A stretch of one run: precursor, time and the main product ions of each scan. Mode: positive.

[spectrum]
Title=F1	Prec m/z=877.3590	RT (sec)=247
184.074 ... 10
311.174 ... 8
434.161 ... 8
497.283 ... 8
565.273 ... 9
625.256 ... 8
629.259 ... 9
685.276 ... 9
875.376 ... 15
877.367 ... 100

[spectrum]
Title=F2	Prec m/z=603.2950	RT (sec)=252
156.080 ... 11
177.054 ... 11
206.117 ... 100
236.123 ... 12
263.137 ... 9
277.191 ... 77
341.168 ... 10
440.250 ... 49
441.258 ... 15
458.262 ... 55

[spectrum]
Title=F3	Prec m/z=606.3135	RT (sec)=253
206.118 ... 100
207.119 ... 14
236.125 ... 10
277.190 ... 56
278.193 ... 11
293.183 ... 7
440.251 ... 40
441.250 ... 17
458.261 ... 34
459.263 ... 9

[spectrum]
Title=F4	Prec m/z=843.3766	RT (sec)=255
253.155 ... 100
254.150 ... 16
279.112 ... 10
279.133 ... 17
311.091 ... 18
340.116 ... 10
463.190 ... 13
591.229 ... 68
592.234 ... 28
841.456 ... 12

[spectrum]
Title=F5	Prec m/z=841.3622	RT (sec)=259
253.152 ... 20
265.154 ... 12
279.129 ... 22
315.131 ... 16
425.164 ... 13
463.184 ... 100
464.178 ... 15
589.217 ... 28
590.208 ... 15
841.368 ... 24

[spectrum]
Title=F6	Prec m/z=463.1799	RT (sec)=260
120.084 ... 5
145.032 ... 4
167.072 ... 2
177.056 ... 12
184.012 ... 2
184.072 ... 2
287.130 ... 3
447.146 ... 4
448.159 ... 4
463.179 ... 100

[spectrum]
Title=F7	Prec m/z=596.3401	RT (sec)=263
120.085 ... 20
227.117 ... 100
322.192 ... 92
323.191 ... 20
340.200 ... 23
345.169 ... 21
350.182 ... 37
368.190 ... 32
463.265 ... 21
554.244 ... 41

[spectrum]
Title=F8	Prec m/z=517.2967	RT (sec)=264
116.073 ... 16
126.027 ... 34
126.130 ... 19
137.064 ... 15
156.080 ... 17
227.177 ... 100
255.170 ... 31
337.257 ... 16
515.294 ... 26
517.299 ... 15

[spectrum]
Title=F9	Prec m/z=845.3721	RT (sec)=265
147.046 ... 11
180.101 ... 12
187.113 ... 11
207.078 ... 13
231.143 ... 10
391.219 ... 10
531.240 ... 9
700.782 ... 10
719.303 ... 13
845.367 ... 100

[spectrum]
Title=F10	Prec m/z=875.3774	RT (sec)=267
261.123 ... 7
261.161 ... 13
333.200 ... 7
341.153 ... 7
511.286 ... 8
591.312 ... 7
593.336 ... 13
858.373 ... 7
873.377 ... 7
875.385 ... 100

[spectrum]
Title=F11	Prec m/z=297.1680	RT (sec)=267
110.064 ... 35
124.079 ... 53
125.088 ... 44
164.073 ... 32
180.104 ... 30
211.124 ... 22
225.141 ... 28
271.145 ... 22
283.145 ... 26
285.160 ... 100

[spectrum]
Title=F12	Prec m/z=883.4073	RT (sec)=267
315.131 ... 12
323.092 ... 36
324.091 ... 9
439.181 ... 28
493.192 ... 10
589.259 ... 11
617.250 ... 100
618.251 ... 29
619.255 ... 8
883.417 ... 16

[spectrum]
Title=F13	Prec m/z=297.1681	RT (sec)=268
110.064 ... 26
124.079 ... 67
125.087 ... 35
136.076 ... 33
164.075 ... 50
211.125 ... 40
225.139 ... 19
271.144 ... 42
285.159 ... 100
286.153 ... 16

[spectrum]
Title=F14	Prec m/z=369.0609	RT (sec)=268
197.015 ... 13
215.025 ... 18
223.026 ... 21
241.039 ... 42
309.043 ... 14
315.039 ... 18
327.049 ... 39
333.060 ... 14
351.057 ... 22
369.062 ... 100

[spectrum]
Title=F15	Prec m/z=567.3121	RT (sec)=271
116.075 ... 16
136.080 ... 14
191.082 ... 18
225.162 ... 21
234.148 ... 21
311.175 ... 100
312.174 ... 25
322.149 ... 17
565.368 ... 23
567.314 ... 72

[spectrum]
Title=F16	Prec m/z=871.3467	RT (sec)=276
183.155 ... 6
207.142 ... 5
215.119 ... 5
251.128 ... 12
293.148 ... 5
482.317 ... 5
500.563 ... 5
859.785 ... 5
869.344 ... 7
871.352 ... 100

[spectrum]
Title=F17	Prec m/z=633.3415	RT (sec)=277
177.051 ... 14
178.057 ... 11
264.123 ... 100
265.128 ... 18
277.144 ... 10
329.147 ... 13
351.087 ... 12
377.205 ... 47
378.210 ... 20
405.195 ... 32

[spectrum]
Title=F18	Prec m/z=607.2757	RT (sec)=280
110.075 ... 9
116.074 ... 15
177.055 ... 14
180.102 ... 100
182.084 ... 16
287.135 ... 9
303.172 ... 39
304.173 ... 16
563.259 ... 10
607.269 ... 38

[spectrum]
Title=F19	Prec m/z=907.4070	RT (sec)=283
105.062 ... 8
427.235 ... 9
435.279 ... 8
447.172 ... 7
454.111 ... 8
464.185 ... 9
487.219 ... 10
903.366 ... 10
905.396 ... 13
907.409 ... 100

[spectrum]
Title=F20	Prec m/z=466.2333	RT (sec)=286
86.102 ... 26
112.080 ... 36
124.115 ... 32
126.130 ... 11
160.080 ... 15
169.136 ... 21
181.136 ... 54
225.160 ... 100
228.047 ... 11
279.170 ... 14

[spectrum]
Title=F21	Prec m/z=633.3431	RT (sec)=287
116.073 ... 10
161.124 ... 8
259.099 ... 10
264.124 ... 100
265.127 ... 23
341.155 ... 9
365.141 ... 9
377.207 ... 44
378.204 ... 16
405.211 ... 10

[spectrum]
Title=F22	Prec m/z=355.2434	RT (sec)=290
105.074 ... 31
168.091 ... 24
178.133 ... 17
184.205 ... 40
198.181 ... 19
200.202 ... 100
202.218 ... 50
213.129 ... 19
221.098 ... 21
355.245 ... 40

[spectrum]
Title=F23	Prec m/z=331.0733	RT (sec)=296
105.071 ... 6
133.103 ... 10
159.027 ... 13
169.069 ... 6
182.061 ... 23
194.061 ... 17
204.140 ... 6
228.046 ... 100
229.047 ... 11
315.045 ... 10

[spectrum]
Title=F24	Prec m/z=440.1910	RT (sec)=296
145.029 ... 21
146.035 ... 7
177.055 ... 100
178.058 ... 16
201.054 ... 4
265.156 ... 6
277.178 ... 5
325.106 ... 13
351.084 ... 7
438.295 ... 4

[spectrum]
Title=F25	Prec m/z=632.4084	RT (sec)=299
161.135 ... 19
177.057 ... 26
355.260 ... 100
356.264 ... 20
373.272 ... 81
374.272 ... 16
431.275 ... 88
432.288 ... 22
465.238 ... 13
632.412 ... 12

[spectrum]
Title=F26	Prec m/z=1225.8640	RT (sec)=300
337.250 ... 5
355.262 ... 24
356.262 ... 9
373.272 ... 100
374.275 ... 20
391.282 ... 36
392.286 ... 9
409.294 ... 7
817.575 ... 13
818.601 ... 9

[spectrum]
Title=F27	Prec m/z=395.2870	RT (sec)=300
105.073 ... 50
135.085 ... 53
143.089 ... 46
147.082 ... 100
151.077 ... 48
163.078 ... 78
175.077 ... 89
175.114 ... 74
245.189 ... 58
330.241 ... 67

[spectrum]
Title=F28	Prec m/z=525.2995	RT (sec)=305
151.115 ... 10
235.141 ... 9
299.058 ... 9
329.062 ... 11
330.063 ... 10
331.084 ... 26
429.263 ... 21
463.308 ... 9
507.288 ... 11
525.303 ... 100

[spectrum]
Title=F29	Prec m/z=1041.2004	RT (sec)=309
373.273 ... 14
391.283 ... 33
632.412 ... 100
632.913 ... 90
633.414 ... 30
633.917 ... 14
836.554 ... 74
837.061 ... 65
837.553 ... 39
838.059 ... 16

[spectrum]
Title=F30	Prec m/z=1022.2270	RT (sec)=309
355.263 ... 9
373.273 ... 55
374.273 ... 16
391.281 ... 100
392.286 ... 27
393.285 ... 4
817.582 ... 49
818.584 ... 28
819.587 ... 10
820.589 ... 3

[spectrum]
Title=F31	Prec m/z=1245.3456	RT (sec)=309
426.321 ... 41
427.326 ... 19
431.274 ... 41
817.580 ... 26
836.559 ... 32
837.061 ... 53
837.560 ... 33
838.063 ... 12
839.563 ... 100
840.567 ... 40

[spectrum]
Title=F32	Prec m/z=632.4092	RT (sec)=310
225.109 ... 15
337.252 ... 14
355.262 ... 100
356.267 ... 18
373.273 ... 54
374.280 ... 16
391.280 ... 26
431.274 ... 20
447.241 ... 8
632.408 ... 67

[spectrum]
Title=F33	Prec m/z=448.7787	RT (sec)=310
159.116 ... 15
161.134 ... 10
173.134 ... 9
355.261 ... 61
356.264 ... 20
373.273 ... 11
429.228 ... 26
430.231 ... 11
446.271 ... 10
447.240 ... 100

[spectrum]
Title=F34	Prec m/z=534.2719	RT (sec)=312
411.213 ... 23
429.229 ... 34
447.240 ... 100
465.252 ... 84
466.255 ... 33
483.264 ... 30
484.266 ... 11
531.332 ... 19
532.315 ... 16
532.363 ... 13

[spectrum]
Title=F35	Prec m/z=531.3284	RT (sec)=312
413.234 ... 11
429.232 ... 28
431.318 ... 11
447.241 ... 62
448.244 ... 16
465.251 ... 100
466.248 ... 10
483.260 ... 47
529.308 ... 42
531.329 ... 58

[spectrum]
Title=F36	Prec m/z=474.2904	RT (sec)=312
177.053 ... 5
187.140 ... 5
199.113 ... 5
355.258 ... 10
431.274 ... 100
432.277 ... 53
433.283 ... 14
447.237 ... 9
471.292 ... 5
472.310 ... 7

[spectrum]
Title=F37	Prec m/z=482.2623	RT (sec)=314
158.100 ... 36
169.134 ... 14
176.109 ... 100
188.144 ... 47
203.116 ... 18
245.168 ... 16
267.174 ... 13
289.188 ... 64
290.194 ... 13
447.245 ... 13

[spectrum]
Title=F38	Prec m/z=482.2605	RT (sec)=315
132.085 ... 14
158.098 ... 35
160.079 ... 13
169.136 ... 22
176.110 ... 100
177.113 ... 11
188.146 ... 41
245.167 ... 18
289.191 ... 36
290.196 ... 11

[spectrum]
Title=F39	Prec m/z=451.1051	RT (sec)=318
110.074 ... 13
110.108 ... 10
145.030 ... 34
146.037 ... 10
177.055 ... 100
178.063 ... 17
201.014 ... 10
242.079 ... 10
269.032 ... 15
449.259 ... 14

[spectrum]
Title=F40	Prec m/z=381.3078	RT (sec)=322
123.085 ... 43
135.083 ... 69
147.083 ... 32
149.099 ... 32
151.076 ... 88
163.078 ... 100
164.074 ... 40
165.093 ... 26
275.200 ... 32
346.276 ... 31

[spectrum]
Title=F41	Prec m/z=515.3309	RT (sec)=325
177.055 ... 5
177.164 ... 5
195.100 ... 26
211.110 ... 6
228.047 ... 6
393.122 ... 5
431.692 ... 5
513.315 ... 15
513.362 ... 11
515.330 ... 100

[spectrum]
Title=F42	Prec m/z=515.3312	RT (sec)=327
109.108 ... 6
166.091 ... 6
179.096 ... 10
195.102 ... 7
393.117 ... 10
431.257 ... 6
449.260 ... 21
467.270 ... 13
513.349 ... 20
515.331 ... 100

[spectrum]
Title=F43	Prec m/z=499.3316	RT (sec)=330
121.104 ... 46
126.027 ... 40
151.079 ... 61
162.059 ... 72
207.111 ... 43
209.110 ... 62
295.240 ... 40
349.227 ... 50
481.335 ... 59
497.317 ... 100

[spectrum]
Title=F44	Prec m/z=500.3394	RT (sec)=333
133.066 ... 21
149.097 ... 19
151.073 ... 24
183.115 ... 26
322.169 ... 20
334.247 ... 19
335.197 ... 23
458.208 ... 20
497.332 ... 21
500.341 ... 100

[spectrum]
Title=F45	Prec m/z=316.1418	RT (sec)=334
124.077 ... 9
180.103 ... 100
204.040 ... 17
222.042 ... 19
240.051 ... 23
242.069 ... 11
243.079 ... 9
258.062 ... 20
259.060 ... 7
269.067 ... 7

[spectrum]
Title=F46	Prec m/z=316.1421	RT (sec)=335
138.095 ... 9
139.111 ... 5
180.104 ... 100
181.107 ... 7
204.038 ... 5
206.054 ... 11
222.048 ... 5
240.051 ... 24
242.070 ... 24
258.062 ... 19

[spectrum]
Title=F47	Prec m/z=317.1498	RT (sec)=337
124.078 ... 6
180.104 ... 100
181.107 ... 11
196.067 ... 6
206.049 ... 9
222.042 ... 5
224.059 ... 15
240.053 ... 25
242.068 ... 29
258.067 ... 13

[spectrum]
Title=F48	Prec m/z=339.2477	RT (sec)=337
120.083 ... 10
121.091 ... 9
138.094 ... 13
180.102 ... 100
181.107 ... 20
206.050 ... 15
224.059 ... 15
240.054 ... 26
242.070 ... 38
258.065 ... 28

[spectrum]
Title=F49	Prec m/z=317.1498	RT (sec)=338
124.079 ... 9
138.097 ... 6
180.103 ... 100
181.106 ... 14
204.034 ... 11
206.048 ... 6
224.057 ... 8
240.052 ... 23
242.068 ... 17
258.064 ... 18

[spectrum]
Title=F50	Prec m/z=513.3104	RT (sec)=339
124.079 ... 14
180.101 ... 100
181.106 ... 15
225.115 ... 15
240.056 ... 11
242.069 ... 12
347.124 ... 31
495.302 ... 11
511.309 ... 23
513.317 ... 44

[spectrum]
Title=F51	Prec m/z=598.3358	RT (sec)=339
124.079 ... 3
162.057 ... 32
163.061 ... 3
180.103 ... 100
181.106 ... 17
190.051 ... 15
208.061 ... 17
303.169 ... 15
304.172 ... 5
457.258 ... 3

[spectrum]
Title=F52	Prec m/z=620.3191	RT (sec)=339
148.006 ... 19
202.084 ... 86
230.042 ... 100
313.151 ... 67
314.154 ... 28
315.166 ... 54
316.170 ... 14
325.150 ... 36
327.167 ... 18
620.321 ... 51

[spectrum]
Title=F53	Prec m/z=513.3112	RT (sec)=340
180.103 ... 55
181.106 ... 21
225.107 ... 22
254.112 ... 15
282.025 ... 20
303.166 ... 15
347.130 ... 24
365.138 ... 26
465.244 ... 24
513.316 ... 100

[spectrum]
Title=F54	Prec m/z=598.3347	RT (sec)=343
162.057 ... 100
163.060 ... 11
180.103 ... 80
181.103 ... 12
190.051 ... 42
208.061 ... 48
319.241 ... 10
337.254 ... 23
355.263 ... 10
462.263 ... 28

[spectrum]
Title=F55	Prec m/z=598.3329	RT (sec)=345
126.026 ... 13
162.057 ... 100
163.060 ... 7
180.104 ... 56
190.050 ... 61
208.062 ... 49
337.250 ... 17
355.260 ... 14
462.264 ... 20
463.274 ... 8

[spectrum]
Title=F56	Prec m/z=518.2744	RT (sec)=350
395.225 ... 17
413.234 ... 66
414.237 ... 12
431.246 ... 100
432.246 ... 17
449.259 ... 63
450.262 ... 19
467.264 ... 60
468.269 ... 25
495.255 ... 11

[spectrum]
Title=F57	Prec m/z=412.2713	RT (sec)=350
147.119 ... 21
175.145 ... 19
189.165 ... 23
247.171 ... 25
261.188 ... 19
339.262 ... 24
357.278 ... 100
358.280 ... 29
409.254 ... 25
410.253 ... 37

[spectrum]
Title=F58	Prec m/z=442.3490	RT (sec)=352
85.033 ... 100
86.036 ... 13
95.091 ... 25
105.075 ... 12
119.091 ... 9
133.103 ... 17
135.119 ... 11
144.105 ... 36
161.134 ... 10
442.349 ... 65

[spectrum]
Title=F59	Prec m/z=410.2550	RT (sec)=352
145.103 ... 17
215.179 ... 12
309.256 ... 88
310.261 ... 33
337.252 ... 26
355.261 ... 100
356.268 ... 27
357.273 ... 13
373.275 ... 31
374.277 ... 10

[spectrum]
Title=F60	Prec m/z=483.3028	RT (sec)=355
209.115 ... 12
228.047 ... 70
256.043 ... 16
274.054 ... 9
333.240 ... 15
335.184 ... 9
336.190 ... 8
341.132 ... 18
353.196 ... 9
483.308 ... 100

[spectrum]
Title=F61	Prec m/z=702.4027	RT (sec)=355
229.156 ... 10
287.174 ... 7
288.172 ... 5
315.167 ... 6
333.180 ... 100
334.184 ... 27
335.183 ... 7
474.258 ... 13
699.355 ... 6
700.367 ... 6

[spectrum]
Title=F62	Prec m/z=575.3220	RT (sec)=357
124.114 ... 11
158.099 ... 12
172.118 ... 10
206.104 ... 11
229.155 ... 11
271.180 ... 100
272.181 ... 21
299.176 ... 36
319.181 ... 21
412.261 ... 7

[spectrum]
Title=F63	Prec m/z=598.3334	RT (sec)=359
162.057 ... 100
163.060 ... 11
190.051 ... 59
191.052 ... 9
208.061 ... 92
209.066 ... 10
245.154 ... 5
337.249 ... 5
355.261 ... 43
356.265 ... 8

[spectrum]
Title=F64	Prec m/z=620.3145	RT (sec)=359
162.059 ... 4
208.061 ... 7
230.042 ... 100
231.046 ... 11
355.257 ... 4
413.266 ... 23
414.268 ... 7
431.272 ... 3
540.006 ... 3
620.318 ... 48

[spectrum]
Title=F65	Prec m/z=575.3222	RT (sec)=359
124.115 ... 8
172.116 ... 11
206.099 ... 14
229.155 ... 13
271.180 ... 100
272.185 ... 24
299.175 ... 34
300.178 ... 10
319.178 ... 28
412.261 ... 14

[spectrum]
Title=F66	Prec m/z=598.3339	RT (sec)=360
162.057 ... 90
163.060 ... 11
190.051 ... 53
191.057 ... 5
208.061 ... 100
209.064 ... 15
337.255 ... 7
355.261 ... 51
356.267 ... 13
462.265 ... 5

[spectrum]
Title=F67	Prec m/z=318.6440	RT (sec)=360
105.072 ... 9
228.053 ... 15
238.037 ... 20
246.006 ... 14
256.048 ... 25
264.017 ... 24
265.021 ... 11
282.026 ... 100
283.029 ... 19
300.039 ... 25

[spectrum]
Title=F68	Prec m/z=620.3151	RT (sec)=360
148.008 ... 3
208.061 ... 6
230.042 ... 100
231.046 ... 9
355.257 ... 4
413.263 ... 17
414.267 ... 4
477.991 ... 3
539.997 ... 3
620.319 ... 33

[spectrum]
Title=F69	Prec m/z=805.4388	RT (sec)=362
208.058 ... 16
337.267 ... 8
355.262 ... 10
393.261 ... 11
437.194 ... 100
438.191 ... 17
620.289 ... 6
620.333 ... 6
621.320 ... 6
633.287 ... 6

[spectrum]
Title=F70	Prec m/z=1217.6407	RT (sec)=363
161.027 ... 6
204.089 ... 6
208.060 ... 25
286.091 ... 6
620.257 ... 11
620.321 ... 100
621.320 ... 45
622.331 ... 11
636.283 ... 8
989.653 ... 6

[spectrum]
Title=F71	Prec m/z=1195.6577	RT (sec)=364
208.061 ... 100
209.066 ... 21
303.169 ... 6
355.264 ... 9
580.319 ... 11
580.354 ... 13
598.337 ... 19
599.339 ... 10
620.318 ... 12
621.331 ... 7

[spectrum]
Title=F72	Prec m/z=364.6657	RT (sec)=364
131.090 ... 9
159.121 ... 9
202.024 ... 8
246.002 ... 18
255.202 ... 10
264.016 ... 27
282.028 ... 100
283.035 ... 12
300.038 ... 13
355.263 ... 54

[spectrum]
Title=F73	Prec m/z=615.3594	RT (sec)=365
148.008 ... 16
162.059 ... 60
190.049 ... 48
208.061 ... 100
337.258 ... 9
351.249 ... 10
355.258 ... 50
356.268 ... 17
462.262 ... 21
484.250 ... 10

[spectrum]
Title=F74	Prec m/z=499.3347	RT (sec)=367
189.172 ... 5
195.008 ... 10
211.151 ... 5
259.119 ... 5
353.197 ... 7
367.214 ... 7
399.245 ... 16
497.325 ... 9
497.361 ... 8
499.337 ... 100

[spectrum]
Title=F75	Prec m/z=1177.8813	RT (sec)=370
357.277 ... 75
358.280 ... 20
375.288 ... 39
376.291 ... 11
393.298 ... 7
767.581 ... 12
768.585 ... 7
785.593 ... 100
786.595 ... 71
787.599 ... 18

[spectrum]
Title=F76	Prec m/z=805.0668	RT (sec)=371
357.277 ... 17
358.279 ... 5
375.286 ... 5
410.324 ... 10
415.279 ... 100
416.283 ... 18
433.290 ... 16
608.419 ... 26
608.920 ... 23
609.422 ... 9

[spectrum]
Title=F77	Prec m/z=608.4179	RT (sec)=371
321.257 ... 2
339.268 ... 5
357.280 ... 100
358.284 ... 27
359.288 ... 3
412.277 ... 4
431.250 ... 3
449.260 ... 7
467.270 ... 5
608.423 ... 6

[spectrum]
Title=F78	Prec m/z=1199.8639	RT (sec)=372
415.280 ... 98
416.283 ... 25
417.286 ... 4
433.290 ... 17
434.294 ... 4
608.419 ... 4
608.923 ... 3
807.573 ... 100
808.577 ... 52
809.579 ... 13

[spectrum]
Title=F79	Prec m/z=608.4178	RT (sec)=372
339.266 ... 4
357.277 ... 100
358.280 ... 28
359.285 ... 4
412.271 ... 2
421.277 ... 3
431.256 ... 3
449.256 ... 5
467.264 ... 4
608.422 ... 5

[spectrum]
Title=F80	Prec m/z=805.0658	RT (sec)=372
357.276 ... 14
375.288 ... 5
410.325 ... 7
415.279 ... 100
416.282 ... 18
433.290 ... 18
434.291 ... 4
608.419 ... 11
608.919 ... 9
609.424 ... 4

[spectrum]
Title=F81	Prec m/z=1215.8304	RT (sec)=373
431.254 ... 9
432.270 ... 6
821.514 ... 5
823.396 ... 4
823.532 ... 100
824.420 ... 5
824.538 ... 53
825.428 ... 4
825.563 ... 10
826.540 ... 5

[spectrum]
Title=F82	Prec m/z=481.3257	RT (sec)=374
184.071 ... 5
299.261 ... 6
306.278 ... 18
307.275 ... 12
313.213 ... 12
341.211 ... 5
397.268 ... 11
437.265 ... 39
450.252 ... 6
481.325 ... 100

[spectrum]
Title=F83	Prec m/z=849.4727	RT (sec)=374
287.164 ... 11
315.165 ... 22
413.263 ... 16
456.233 ... 11
480.242 ... 41
481.248 ... 22
481.326 ... 100
482.324 ... 27
541.336 ... 12
577.301 ... 13

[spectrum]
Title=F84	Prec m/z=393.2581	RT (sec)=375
109.107 ... 7
133.102 ... 10
147.123 ... 14
176.156 ... 6
183.120 ... 8
209.148 ... 6
221.159 ... 9
261.229 ... 8
351.188 ... 7
393.262 ... 100

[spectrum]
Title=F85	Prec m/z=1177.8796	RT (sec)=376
315.224 ... 9
357.278 ... 100
358.279 ... 26
359.290 ... 6
375.286 ... 39
376.291 ... 17
393.264 ... 20
768.574 ... 9
785.590 ... 46
786.597 ... 20

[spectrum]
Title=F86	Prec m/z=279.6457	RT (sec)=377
86.102 ... 9
95.091 ... 10
112.996 ... 8
125.003 ... 46
149.015 ... 9
181.028 ... 19
184.075 ... 100
185.074 ... 10
216.978 ... 19
240.100 ... 17

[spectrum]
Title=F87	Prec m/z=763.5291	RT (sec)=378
391.244 ... 10
392.248 ... 4
393.260 ... 100
394.263 ... 25
395.269 ... 5

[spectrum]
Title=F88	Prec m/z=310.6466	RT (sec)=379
145.105 ... 15
186.025 ... 15
227.185 ... 17
230.013 ... 17
238.039 ... 34
240.053 ... 38
248.023 ... 26
266.034 ... 100
267.038 ... 26
284.043 ... 22

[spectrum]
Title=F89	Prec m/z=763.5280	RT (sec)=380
151.143 ... 2
163.128 ... 2
293.241 ... 4
369.260 ... 4
370.240 ... 2
391.244 ... 58
392.246 ... 17
393.259 ... 100
394.264 ... 20
395.273 ... 4

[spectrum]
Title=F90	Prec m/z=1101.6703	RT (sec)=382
104.113 ... 7
184.078 ... 4
520.339 ... 100
521.342 ... 27
522.343 ... 8
542.319 ... 12
543.322 ... 4

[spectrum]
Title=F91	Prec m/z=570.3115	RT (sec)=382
104.111 ... 63
121.105 ... 7
184.074 ... 100
206.058 ... 10
266.028 ... 6
315.244 ... 10
465.241 ... 9
502.325 ... 6
520.338 ... 71
521.341 ... 21

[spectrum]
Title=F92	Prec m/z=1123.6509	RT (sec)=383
104.112 ... 13
192.071 ... 2
483.243 ... 5
520.334 ... 11
521.340 ... 5
542.318 ... 100
543.323 ... 32
544.325 ... 5

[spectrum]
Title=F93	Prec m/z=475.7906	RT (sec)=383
104.110 ... 35
184.072 ... 100
240.100 ... 20
280.146 ... 24
306.285 ... 20
337.272 ... 64
431.243 ... 35
449.255 ... 38
467.263 ... 27
474.204 ... 14

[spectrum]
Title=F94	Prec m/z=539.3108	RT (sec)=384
104.111 ... 54
146.982 ... 10
184.073 ... 3
337.274 ... 7
473.196 ... 2
483.246 ... 100
484.249 ... 11
502.318 ... 4
537.297 ... 3
539.315 ... 4

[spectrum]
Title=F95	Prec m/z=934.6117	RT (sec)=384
104.112 ... 19
275.198 ... 4
483.244 ... 15
484.247 ... 4
520.332 ... 7
542.320 ... 100
543.324 ... 32
544.309 ... 4
560.381 ... 6
790.749 ... 3

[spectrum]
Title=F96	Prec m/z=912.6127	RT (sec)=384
104.112 ... 33
184.074 ... 18
483.259 ... 6
497.369 ... 4
502.323 ... 6
520.336 ... 100
521.341 ... 25
522.355 ... 4
542.320 ... 33
543.318 ... 4

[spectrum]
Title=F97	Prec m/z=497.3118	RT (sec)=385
327.191 ... 13
355.182 ... 11
367.215 ... 19
385.227 ... 8
453.119 ... 9
457.231 ... 14
494.306 ... 9
495.187 ... 9
495.303 ... 91
497.310 ... 100

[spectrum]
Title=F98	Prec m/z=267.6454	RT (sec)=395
104.112 ... 71
131.002 ... 13
136.933 ... 16
149.015 ... 25
172.952 ... 17
184.074 ... 100
190.962 ... 27
198.968 ... 14
216.978 ... 42
228.977 ... 15

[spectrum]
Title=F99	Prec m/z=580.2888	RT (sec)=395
104.111 ... 100
105.119 ... 17
192.067 ... 15
216.977 ... 28
254.995 ... 13
437.189 ... 15
475.211 ... 19
478.256 ... 27
534.280 ... 25
577.387 ... 15

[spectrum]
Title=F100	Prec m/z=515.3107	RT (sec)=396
86.102 ... 3
104.111 ... 38
146.985 ... 6
184.074 ... 2
313.272 ... 3
459.246 ... 100
460.248 ... 8
478.331 ... 2
513.308 ... 4
513.353 ... 3

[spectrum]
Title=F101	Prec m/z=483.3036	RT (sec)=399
121.066 ... 8
126.030 ... 6
133.090 ... 8
184.073 ... 17
308.292 ... 13
333.240 ... 19
437.261 ... 19
481.278 ... 7
481.330 ... 9
483.305 ... 100

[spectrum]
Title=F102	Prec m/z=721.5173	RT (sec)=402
116.076 ... 3
349.233 ... 23
350.236 ... 5
351.249 ... 98
352.255 ... 19
353.261 ... 6
391.239 ... 4
393.260 ... 100
394.264 ... 17
395.264 ... 3

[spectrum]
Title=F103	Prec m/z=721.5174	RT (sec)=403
237.112 ... 10
349.225 ... 19
350.232 ... 14
351.247 ... 92
353.224 ... 9
353.260 ... 14
392.262 ... 11
393.260 ... 100
394.261 ... 51
633.278 ... 9

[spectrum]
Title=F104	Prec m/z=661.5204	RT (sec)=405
109.106 ... 12
121.107 ... 5
123.122 ... 6
223.171 ... 9
243.216 ... 7
261.223 ... 25
279.230 ... 100
280.233 ... 15
297.241 ... 22
329.267 ... 9

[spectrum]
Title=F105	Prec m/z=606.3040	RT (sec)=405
97.071 ... 8
104.112 ... 100
148.010 ... 18
216.981 ... 13
230.041 ... 33
284.310 ... 9
475.208 ... 21
504.272 ... 23
555.280 ... 8
604.334 ... 13

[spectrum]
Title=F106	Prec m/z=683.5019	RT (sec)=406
151.085 ... 2
217.129 ... 1
269.136 ... 1
279.232 ... 1
353.197 ... 3
393.260 ... 3
425.216 ... 2
485.261 ... 1
680.426 ... 2
683.504 ... 100

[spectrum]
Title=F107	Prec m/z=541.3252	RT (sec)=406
104.111 ... 79
146.982 ... 5
184.072 ... 5
275.172 ... 4
339.291 ... 5
483.250 ... 10
485.264 ... 100
497.273 ... 5
539.317 ... 71
541.332 ... 7

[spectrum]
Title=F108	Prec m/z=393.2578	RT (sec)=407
74.103 ... 6
105.073 ... 6
153.996 ... 6
181.084 ... 7
191.175 ... 6
201.045 ... 7
325.201 ... 7
335.190 ... 12
353.204 ... 7
393.259 ... 100

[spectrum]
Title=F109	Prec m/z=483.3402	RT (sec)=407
86.099 ... 3
104.111 ... 13
125.001 ... 8
181.027 ... 4
184.076 ... 25
185.081 ... 6
313.274 ... 9
481.293 ... 10
481.342 ... 6
483.342 ... 100

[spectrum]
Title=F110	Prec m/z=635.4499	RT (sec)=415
199.095 ... 3
337.201 ... 68
338.208 ... 19
339.189 ... 4
351.248 ... 3
352.192 ... 3
355.213 ... 100
356.219 ... 16
357.226 ... 5
393.262 ... 3

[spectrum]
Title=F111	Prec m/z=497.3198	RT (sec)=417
86.102 ... 3
104.112 ... 10
107.087 ... 2
135.008 ... 4
179.066 ... 3
184.075 ... 27
185.071 ... 2
367.205 ... 3
495.320 ... 5
497.320 ... 100

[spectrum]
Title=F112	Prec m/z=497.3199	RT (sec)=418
86.066 ... 2
100.091 ... 3
104.110 ... 3
184.075 ... 21
203.039 ... 2
333.187 ... 2
413.193 ... 3
431.218 ... 2
495.303 ... 6
497.321 ... 100

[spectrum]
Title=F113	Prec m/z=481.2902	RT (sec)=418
81.078 ... 7
165.094 ... 8
184.075 ... 12
187.039 ... 73
189.127 ... 7
208.047 ... 7
317.243 ... 100
318.244 ... 28
354.213 ... 7
481.288 ... 25

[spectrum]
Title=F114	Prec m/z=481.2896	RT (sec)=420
184.076 ... 29
187.036 ... 59
215.182 ... 32
308.298 ... 41
317.173 ... 20
317.240 ... 100
318.251 ... 21
343.223 ... 37
437.255 ... 25
479.330 ... 20

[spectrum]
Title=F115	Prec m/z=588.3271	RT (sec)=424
104.112 ... 9
180.099 ... 21
205.122 ... 8
214.048 ... 100
215.052 ... 20
299.135 ... 53
301.144 ... 11
397.266 ... 11
464.210 ... 9
588.322 ... 38

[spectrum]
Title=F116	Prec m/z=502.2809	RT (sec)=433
397.238 ... 13
398.253 ... 3
415.251 ... 24
433.260 ... 47
434.269 ... 12
435.263 ... 6
451.270 ... 100
452.276 ... 16
453.274 ... 4
474.285 ... 3

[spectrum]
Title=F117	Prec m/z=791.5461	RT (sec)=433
359.293 ... 12
399.280 ... 5
415.255 ... 12
433.257 ... 27
434.273 ... 5
451.272 ... 100
452.275 ... 32
453.273 ... 5
474.280 ... 6
791.544 ... 31

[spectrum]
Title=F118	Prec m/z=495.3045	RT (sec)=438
98.989 ... 18
109.104 ... 18
121.065 ... 8
133.099 ... 9
155.012 ... 100
184.073 ... 33
229.057 ... 12
353.202 ... 10
475.274 ... 10
495.303 ... 97

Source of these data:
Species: Mus musculus
Instrument: maXis 4G
Material: feces
Time: time point 3
Extract: methanol-water (7:3)
Treatment: glycocholic acid gavage
Study: Bile acids gavage experiment
Repository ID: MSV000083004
